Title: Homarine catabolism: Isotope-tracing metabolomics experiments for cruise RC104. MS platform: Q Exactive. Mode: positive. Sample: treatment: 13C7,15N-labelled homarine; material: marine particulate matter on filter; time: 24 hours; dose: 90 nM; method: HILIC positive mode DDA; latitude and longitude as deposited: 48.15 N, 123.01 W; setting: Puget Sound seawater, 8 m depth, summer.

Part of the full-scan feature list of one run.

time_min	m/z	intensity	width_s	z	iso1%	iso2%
19.59	324.8595	6.7e3	14	-	-	-
19.59	255.9534	5.9e3	10	-	-	-
19.62	197.1009	8.3e3	29	-	-	-
19.62	73.0783	8.1e3	21	-	-	-
19.62	152.1280	6.0e3	14	-	-	-
19.64	213.2817	6.9e3	42	-	-	-
19.67	90.1112	8.9e3	368	-	-	-
19.67	342.8615	8.1e3	29	-	-	-
19.67	362.8975	6.3e3	35	-	-	-
19.68	216.0936	1.7e4	170	-	-	-
19.68	124.0969	5.9e3	18	-	-	-
19.71	112.0872	8.6e3	80	-	-	-
19.71	140.0817	6.9e3	45	-	-	-
19.74	189.9699	7.1e3	18	-	-	-
19.76	285.2000	8.2e3	151	-	-	-
19.76	138.9872	7.7e3	13	-	-	-
19.76	88.0221	5.8e3	16	-	-	-
19.78	118.0351	6.7e3	29	-	-	-
19.78	167.0127	6.0e3	49	-	-	-
19.83	125.0710	1.5e4	14	-	-	-
19.83	231.9828	7.7e3	119	-	-	-
19.83	123.0489	6.6e3	24	-	-	-
19.83	250.8915	6.6e3	21	-	-	-
19.83	315.9206	6.4e3	32	-	-	-
19.90	102.0666	6.8e3	61	-	-	-
19.90	375.9252	6.4e3	50	-	-	-
19.90	193.1335	5.9e3	24	-	-	-
19.92	144.1018	5.8e3	20	-	-	-
19.95	340.9154	7.7e3	37	-	-	-
19.97	146.9255	7.2e3	74	-	-	-
19.99	219.9826	1.9e4	136	-	-	-
19.99	88.0892	7.8e3	50	-	-	-
19.99	125.0823	7.1e3	96	-	-	-
20.01	248.9405	6.4e3	11	-	-	-
20.01	321.9007	6.3e3	43	-	-	-
20.04	166.0498	7.5e3	85	-	-	-
20.04	102.0223	6.5e3	55	-	-	-
20.11	99.0921	7.9e3	63	-	-	-
20.11	189.9699	6.9e3	17	-	-	-
20.14	368.8663	1.0e4	60	-	-	-
20.14	196.9752	7.2e3	42	-	-	-
20.14	73.0784	6.8e3	35	-	-	-
20.16	89.0602	9.1e3	298	-	-	-
20.16	141.9767	7.5e3	29	-	-	-
20.16	342.8614	7.5e3	45	-	-	-
20.16	156.9454	7.3e3	107	-	-	-
20.16	422.8943	6.8e3	15	-	-	-
20.16	206.9339	6.2e3	63	-	-	-
20.16	146.0811	5.9e3	25	-	-	-
20.18	213.2816	7.7e3	76	-	-	-
20.18	206.9433	7.3e3	20	-	-	-
20.18	214.9019	7.0e3	124	-	-	-
20.18	109.1015	6.7e3	99	-	-	-
20.20	165.0702	2.4e4	301	-	-	-
20.20	281.9452	6.5e3	40	-	-	-
20.23	305.9355	8.9e3	220	-	-	-
20.23	327.9435	8.6e3	45	-	-	-
20.23	229.0721	7.2e3	46	-	-	-
20.23	303.9286	7.2e3	52	-	-	-
20.24	268.1541	7.0e3	78	-	-	-
20.24	362.8976	6.1e3	15	-	-	-
20.27	216.0952	2.5e4	35	-	-	-
20.27	88.0889	7.7e3	5	-	-	-
20.27	157.9794	7.4e3	180	-	-	-
20.29	138.9871	7.8e3	30	-	-	-
20.29	236.8934	6.8e3	85	-	-	-
20.32	312.2295	6.3e3	23	-	-	-
20.32	219.9892	6.2e3	29	-	-	-
20.34	90.0555	6.4e3	54	-	-	-
20.34	232.1157	6.1e3	22	-	-	-
20.37	396.0930	1.0e4	22	-	-	-
20.37	74.0930	6.9e3	24	-	-	-
20.37	72.0775	6.8e3	24	-	-	-
20.37	315.9205	6.5e3	21	-	-	-
20.37	255.9533	6.2e3	10	-	-	-
20.39	319.9299	9.8e3	172	-	-	-
20.39	163.0753	9.4e3	64	-	-	-
20.39	215.1455	9.1e3	15	-	-	-
20.41	88.0885	6.7e3	20	-	-	-
20.41	88.0221	6.4e3	22	-	-	-
20.43	125.0710	1.7e4	39	-	-	-
20.45	99.0921	7.0e3	36	-	-	-
20.45	110.0603	6.4e3	39	-	-	-
20.45	378.9050	6.3e3	40	-	-	-
20.45	144.1019	5.9e3	26	-	-	-
20.50	142.0862	7.4e3	16	-	-	-
20.52	152.1281	9.0e3	75	-	-	-
20.52	162.1277	7.1e3	14	-	-	-
20.52	126.0663	6.4e3	20	-	-	-
20.52	193.1336	5.8e3	8	-	-	-
20.55	250.8916	9.1e3	48	-	-	-
20.55	73.0403	8.3e3	259	-	-	-
20.55	182.0774	7.2e3	42	-	-	-
20.55	359.9220	6.3e3	8	-	-	-
20.55	252.9156	6.1e3	46	-	-	-
20.55	334.8649	6.0e3	11	-	-	-
20.55	453.9027	6.0e3	22	-	-	-
20.55	361.8931	5.8e3	35	-	-	-
20.55	290.9754	5.8e3	22	-	-	-
20.57	216.0953	2.2e4	46	-	-	-
20.57	123.0489	6.2e3	14	-	-	-
20.57	226.0531	6.0e3	15	-	-	-
20.59	229.1990	8.5e3	229	-	-	-
20.59	94.5461	7.9e3	37	-	-	-
20.59	187.1263	6.4e3	42	-	-	-
20.59	141.9767	6.2e3	36	-	-	-
20.59	87.0558	6.0e3	18	-	-	-
20.62	274.9979	7.2e3	191	-	-	-
20.62	271.9309	7.1e3	106	-	-	-
20.62	184.9613	6.5e3	63	-	-	-
20.62	484.8951	6.1e3	17	-	-	-
20.64	112.9315	1.1e4	60	-	-	-
20.67	211.1077	9.9e3	417	-	-	-
20.67	88.0892	7.6e3	33	-	-	-
20.67	231.9829	5.9e3	9	-	-	-
20.69	224.0140	1.0e4	86	-	-	-
20.71	73.0783	7.6e3	21	-	-	-
20.73	149.0597	7.3e3	68	-	-	-
20.73	340.9155	6.9e3	21	-	-	-
20.73	101.1077	6.1e3	52	-	-	-
20.73	242.9103	6.0e3	8	-	-	-
20.76	264.9336	6.3e3	15	-	-	-
20.76	166.0499	6.2e3	11	-	-	-
20.78	168.0437	8.6e3	79	-	-	-
20.78	198.1277	6.8e3	10	-	-	-
20.78	244.1906	5.8e3	80	-	-	-
20.80	422.8944	5.8e3	17	-	-	-
20.80	136.9463	5.7e3	15	-	-	-
20.82	226.1588	8.9e3	71	-	-	-
20.82	102.0666	7.1e3	71	-	-	-
20.82	187.1263	6.5e3	82	-	-	-
20.82	361.8932	6.1e3	11	-	-	-
20.85	374.9031	7.6e3	116	-	-	-
20.85	181.1627	7.1e3	23	-	-	-
20.85	229.0721	6.6e3	46	-	-	-
20.85	168.1230	6.5e3	36	-	-	-
20.85	308.9296	6.3e3	24	-	-	-
20.87	146.0811	6.4e3	25	-	-	-
20.87	130.0975	5.8e3	20	-	-	-
20.87	156.9826	5.8e3	56	-	-	-
20.90	112.0508	1.1e4	202	-	-	-
20.90	259.9629	7.3e3	35	-	-	-
20.90	197.1285	6.5e3	13	-	-	-
20.92	138.9872	7.6e3	13	-	-	-
20.92	157.1335	6.4e3	28	-	-	-
20.94	236.0740	1.7e4	64	-	-	-
20.94	273.9599	8.7e3	143	-	-	-
20.94	231.9828	6.1e3	28	-	-	-
20.97	102.0223	6.3e3	22	-	-	-
20.97	206.9339	5.9e3	21	-	-	-
20.97	303.9285	5.9e3	19	-	-	-
20.99	406.8874	8.7e3	7	-	-	-
20.99	94.5459	8.2e3	27	-	-	-
20.99	521.3582	7.5e3	79	-	-	-
20.99	253.9647	6.1e3	37	-	-	-
21.01	216.0950	2.4e4	67	-	-	-
21.01	192.9576	7.4e3	35	-	-	-
21.01	232.1131	6.9e3	153	-	-	-
21.06	88.0891	6.5e3	15	-	-	-
21.08	100.0509	7.4e3	221	-	-	-
21.08	324.8596	7.1e3	24	-	-	-
21.11	327.9435	7.7e3	123	-	-	-
21.11	375.9252	7.3e3	133	-	-	-
21.11	264.9336	6.6e3	29	-	-	-
21.11	374.8834	5.8e3	12	-	-	-
21.13	166.0644	4.6e4	211	-	-	-
21.13	167.1066	6.6e3	14	-	-	-
21.13	374.8574	6.5e3	33	-	-	-
21.13	159.1127	6.5e3	21	-	-	-
21.13	342.8614	6.3e3	30	-	-	-
21.13	128.0707	6.2e3	46	-	-	-
21.15	384.8143	6.2e3	29	-	-	-
21.17	335.9067	1.2e4	156	-	-	-
21.17	112.0873	7.7e3	166	-	-	-
21.17	321.9007	7.4e3	38	-	-	-
21.17	103.0506	6.5e3	21	-	-	-
21.17	140.0818	6.1e3	10	-	-	-
21.17	298.0199	5.9e3	24	-	-	-
21.20	136.9462	7.6e3	25	-	-	-
21.20	145.1083	7.5e3	55	-	-	-
21.20	226.0530	6.4e3	29	-	-	-
21.27	324.2166	8.8e3	155	-	-	-
21.29	146.9255	7.6e3	79	-	-	-
21.29	262.9385	5.8e3	37	-	-	-
21.31	264.9093	6.7e3	12	-	-	-
21.34	145.9343	7.5e3	28	-	-	-
21.34	315.9206	6.6e3	24	-	-	-
21.34	114.5586	5.9e3	10	-	-	-
21.36	216.0956	2.7e4	71	-	-	-
21.36	222.9461	6.3e3	37	-	-	-
21.38	195.9829	6.9e3	34	-	-	-
21.38	60.0645	5.8e3	26	-	-	-
21.40	141.9767	6.4e3	40	-	-	-
21.40	171.1379	6.3e3	25	-	-	-
21.40	184.0373	6.3e3	20	-	-	-
21.43	102.0553	6.8e3	83	-	-	-
21.43	193.9917	6.2e3	17	-	-	-
21.45	157.9794	8.3e3	111	-	-	-
21.45	229.0721	7.1e3	13	-	-	-
21.45	183.0270	5.8e3	11	-	-	-
21.48	77.0392	1.4e4	60	-	-	-
21.48	290.2688	7.0e3	34	-	-	-
21.48	179.0636	6.1e3	20	-	-	-
21.50	175.0536	7.0e3	44	-	-	-
21.50	184.9613	6.1e3	37	-	-	-
21.52	88.0891	7.6e3	14	-	-	-
21.52	167.0470	7.4e3	131	-	-	-
21.52	73.0781	6.5e3	7	-	-	-
21.52	167.0127	5.8e3	15	-	-	-
21.52	315.9206	5.8e3	14	-	-	-
21.54	181.9388	1.0e4	44	-	-	-
21.54	193.1335	6.2e3	60	-	-	-
21.54	250.8916	6.1e3	32	-	-	-
21.54	321.9008	5.9e3	8	-	-	-
21.57	222.9654	6.7e3	9	-	-	-
21.57	219.9892	6.2e3	29	-	-	-
21.59	146.0811	7.6e3	8	-	-	-
21.59	201.0300	7.1e3	149	-	-	-
21.59	239.9319	6.3e3	51	-	-	-
21.61	221.0167	1.1e4	289	-	-	-
21.61	303.9286	6.2e3	39	-	-	-
21.63	166.0498	6.0e3	62	-	-	-
21.63	141.0220	5.8e3	10	-	-	-
21.68	102.5359	9.1e3	76	-	-	-
21.68	362.8975	7.4e3	94	-	-	-
21.71	166.9219	6.3e3	75	-	-	-
21.73	88.0891	9.6e3	17	-	-	-
21.73	337.9399	7.1e3	11	-	-	-
21.73	168.0437	6.5e3	47	-	-	-
21.73	159.1128	6.4e3	15	-	-	-
21.73	234.1152	6.0e3	78	-	-	-
21.73	242.9104	5.8e3	41	-	-	-
21.75	234.1851	6.8e3	55	-	-	-
21.77	286.2123	6.0e3	23	-	-	-
21.82	222.1123	7.1e3	68	-	-	-
21.82	312.2296	6.1e3	15	-	-	-
21.82	252.9156	6.0e3	53	-	-	-
21.84	178.9029	3.2e4	485	-	-	-
21.84	374.8576	6.1e3	33	-	-	-
21.84	151.0964	6.0e3	55	-	-	-
21.86	164.9300	7.1e3	80	-	-	-
21.86	138.9871	7.0e3	23	-	-	-
21.86	469.8217	6.5e3	39	-	-	-
21.86	274.9940	5.9e3	46	-	-	-
21.86	363.9916	5.7e3	11	-	-	-
21.89	182.0774	7.2e3	58	-	-	-
21.89	101.0255	6.9e3	43	-	-	-
21.89	218.9746	6.3e3	47	-	-	-
21.89	321.9007	5.8e3	11	-	-	-
21.91	98.0717	3.1e4	6	-	-	-
21.91	196.9752	7.3e3	47	-	-	-
21.91	128.0707	5.9e3	10	-	-	-
21.94	223.0964	1.6e4	458	-	-	-
21.94	172.9584	7.8e3	110	-	-	-
21.94	242.9140	7.6e3	232	-	-	-
21.94	250.8916	7.1e3	38	-	-	-
21.94	99.0921	6.9e3	68	-	-	-
21.94	392.8552	6.5e3	14	-	-	-
21.96	186.1852	1.0e4	47	-	-	-
21.98	334.8649	5.8e3	22	-	-	-
22.01	273.9599	7.9e3	96	-	-	-
22.01	268.1541	7.2e3	111	-	-	-
22.01	192.9576	7.0e3	53	-	-	-
22.01	262.9095	6.5e3	7	-	-	-
22.01	167.0127	6.0e3	15	-	-	-
22.03	109.1015	7.6e3	98	-	-	-
22.05	179.0636	8.1e3	22	-	-	-
22.05	181.1626	6.8e3	72	-	-	-
22.05	362.8236	6.0e3	26	-	-	-
22.08	222.1123	6.6e3	62	-	-	-
22.08	184.0030	6.0e3	23	-	-	-
22.10	213.2815	9.0e3	47	-	-	-
22.10	186.9609	6.2e3	15	-	-	-
22.10	195.9829	6.0e3	22	-	-	-
22.12	381.8679	5.7e3	18	-	-	-
22.14	284.8670	1.9e4	372	-	-	-
22.14	234.1851	8.4e3	39	-	-	-
22.14	73.0782	7.3e3	5	-	-	-
22.14	141.9767	6.4e3	73	-	-	-
22.16	174.1237	6.3e3	30	-	-	-
22.16	101.1077	6.0e3	8	-	-	-
22.16	146.0811	5.8e3	30	-	-	-
22.19	273.2534	1.9e4	385	-	-	-
22.19	117.1024	8.8e3	63	-	-	-
22.19	264.9336	6.5e3	40	-	-	-
22.19	274.9100	6.3e3	83	-	-	-
22.19	384.4026	6.3e3	20	-	-	-
22.19	156.9826	6.3e3	55	-	-	-
22.19	492.3233	5.9e3	25	-	-	-
22.21	170.0964	8.9e3	7	-	-	-
22.21	243.2066	7.4e3	28	-	-	-
22.21	166.9220	6.5e3	6	-	-	-
22.23	226.1800	7.9e3	140	-	-	-
22.23	334.8730	5.8e3	15	-	-	-
22.26	73.0779	7.9e3	26	-	-	-
22.26	163.0753	7.6e3	37	-	-	-
22.26	177.9763	7.6e3	165	-	-	-
22.26	160.9013	6.2e3	69	-	-	-
22.26	166.0499	5.9e3	14	-	-	-
22.28	292.9080	1.3e4	198	-	-	-
22.28	178.1226	8.9e3	54	-	-	-
22.28	167.1066	6.1e3	30	-	-	-
22.31	419.9149	7.8e3	46	-	-	-
22.31	150.0267	6.5e3	105	-	-	-
22.31	285.2001	6.2e3	8	-	-	-
22.31	339.3447	5.8e3	22	-	-	-
22.33	236.8934	6.5e3	44	-	-	-
22.35	177.0546	1.7e4	381	-	-	-
22.35	340.9155	8.8e3	139	-	-	-
22.37	252.9156	7.6e3	63	-	-	-
22.37	128.1071	7.1e3	36	-	-	-
22.37	384.8142	6.7e3	26	-	-	-
22.37	83.0861	5.9e3	54	-	-	-
22.40	158.9860	6.9e3	33	-	-	-
22.40	232.1157	6.5e3	33	-	-	-
22.40	284.9203	6.4e3	11	-	-	-
22.42	84.0643	5.1e4	93	-	-	-
22.42	142.1226	8.9e3	75	-	-	-
22.42	296.9180	6.1e3	25	-	-	-
22.44	324.8595	7.9e3	54	-	-	-
22.44	214.9022	6.9e3	14	-	-	-
22.44	167.0127	6.8e3	15	-	-	-
22.47	290.2686	7.7e3	28	-	-	-
22.47	250.8915	6.3e3	14	-	-	-
22.49	208.1907	7.3e3	33	-	-	-
22.51	358.2009	8.2e3	44	-	-	-
22.51	88.0891	8.1e3	45	-	-	-
22.51	107.9671	7.9e3	72	-	-	-
22.51	102.5359	6.7e3	18	-	-	-
22.51	96.0240	5.7e3	25	-	-	-
22.54	244.1906	7.2e3	65	-	-	-
22.54	109.1014	6.0e3	23	-	-	-
22.54	274.9360	5.9e3	61	-	-	-
22.56	274.9439	7.4e3	50	-	-	-
22.56	226.0530	6.5e3	53	-	-	-
22.56	374.8833	6.0e3	69	-	-	-
22.56	129.9569	5.9e3	19	-	-	-
22.58	233.1229	8.3e3	29	-	-	-
22.58	285.1999	7.6e3	23	-	-	-
22.58	325.9602	7.0e3	23	-	-	-
22.58	99.0921	6.7e3	39	-	-	-
22.58	262.9094	6.0e3	7	-	-	-
22.60	296.9258	1.5e4	111	-	-	-
22.60	418.8927	7.3e3	55	-	-	-
22.63	158.1539	8.5e3	149	-	-	-
22.63	324.8594	7.9e3	14	-	-	-
22.63	134.0125	5.9e3	12	-	-	-
22.65	234.1335	7.0e3	84	-	-	-
22.67	198.0008	3.4e4	358	-	-	-
22.67	219.9827	2.2e4	211	-	-	-
22.69	262.9384	7.3e3	26	-	-	-
22.72	146.0368	1.2e4	34	-	-	-
22.74	297.9599	1.5e4	257	-	-	-
22.74	167.0127	7.3e3	14	-	-	-
22.74	484.8953	6.8e3	113	-	-	-
22.74	374.9031	6.1e3	12	-	-	-
22.74	138.9872	5.9e3	7	-	-	-
22.76	342.8616	6.6e3	16	-	-	-
22.76	122.0714	5.8e3	10	-	-	-
22.76	233.9674	5.8e3	12	-	-	-
22.79	260.9973	2.8e4	59	-	-	-
22.79	214.9015	7.2e3	13	-	-	-
22.79	213.2816	7.1e3	13	-	-	-
22.79	151.1311	6.0e3	29	-	-	-
22.81	362.8975	7.3e3	37	-	-	-
22.83	341.9378	1.5e4	55	-	-	-
22.83	232.1157	9.2e3	11	-	-	-
22.83	320.9107	6.8e3	8	-	-	-
22.83	236.8934	6.2e3	6	-	-	-
22.86	304.9870	1.7e4	50	-	-	-
22.86	233.1208	6.9e3	15	-	-	-
22.88	83.0861	8.4e3	51	-	-	-
22.88	296.8850	7.3e3	8	-	-	-
22.88	173.0169	6.2e3	11	-	-	-
22.90	125.0710	2.2e4	151	-	-	-
22.90	174.0008	1.9e4	71	-	-	-
22.90	77.0392	1.7e4	30	-	-	-
22.90	200.9506	1.1e4	82	-	-	-
22.90	181.9389	6.4e3	8	-	-	-
22.90	258.9286	6.1e3	30	-	-	-
22.92	197.0168	3.7e4	294	-	-	-
22.92	180.0027	2.0e4	39	-	-	-
22.92	319.9298	9.6e3	70	-	-	-
22.92	99.1002	6.6e3	72	-	-	-
22.94	203.9933	1.5e4	58	-	-	-
22.94	136.9462	6.9e3	91	-	-	-
22.97	199.9960	2.2e4	71	-	-	-
22.97	145.0187	1.5e4	95	-	-	-
22.97	222.9460	7.1e3	34	-	-	-
22.97	156.0027	6.0e3	11	-	-	-
22.99	344.9551	2.9e4	66	-	-	-
22.99	275.9401	1.8e4	85	-	-	-
22.99	239.9318	8.5e3	26	-	-	-
22.99	208.1908	8.0e3	12	-	-	-
22.99	128.0707	7.8e3	25	-	-	-
22.99	273.9639	7.4e3	48	-	-	-
22.99	149.0597	7.2e3	64	-	-	-
22.99	178.0140	7.0e3	21	-	-	-
22.99	142.1226	6.9e3	14	-	-	-
22.99	320.9108	5.9e3	26	-	-	-
